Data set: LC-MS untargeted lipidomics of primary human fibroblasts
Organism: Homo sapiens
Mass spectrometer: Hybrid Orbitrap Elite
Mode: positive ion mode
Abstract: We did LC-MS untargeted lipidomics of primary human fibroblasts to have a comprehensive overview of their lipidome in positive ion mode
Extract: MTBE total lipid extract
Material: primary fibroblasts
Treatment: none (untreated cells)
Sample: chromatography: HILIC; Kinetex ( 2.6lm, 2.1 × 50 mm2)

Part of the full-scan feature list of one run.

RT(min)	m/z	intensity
1.97	602.426	4.7e3
1.98	447.347	1.3e4
1.98	792.606	6.4e3
1.98	611.184	5.6e3
1.98	906.849	5.2e3
1.98	474.379	5.1e3
1.98	356.316	5.0e3
1.98	488.394	4.7e3
1.98	445.408	4.2e3
1.99	498.400	1.8e4
1.99	291.243	1.8e4
1.99	330.009	1.3e4
1.99	312.165	1.0e4
1.99	474.342	7.5e3
1.99	543.408	6.2e3
1.99	413.362	5.9e3
1.99	389.301	5.5e3
2.01	344.243	1.6e4
2.01	488.358	9.3e3
2.01	372.066	7.6e3
2.01	448.350	6.4e3
2.01	389.345	5.8e3
2.01	443.356	5.8e3
2.01	656.582	5.2e3
2.01	204.123	5.2e3
2.01	684.468	4.3e3
2.02	338.233	9.1e3
2.02	429.405	7.2e3
2.02	244.206	7.0e3
2.02	640.615	6.4e3
2.02	402.358	6.2e3
2.02	271.227	6.1e3
2.02	474.305	5.7e3
2.02	356.279	5.3e3
2.02	290.269	5.0e3
2.02	390.285	4.6e3
2.02	365.268	4.5e3
2.04	374.063	8.3e3
2.04	472.436	8.0e3
2.04	876.802	7.4e3
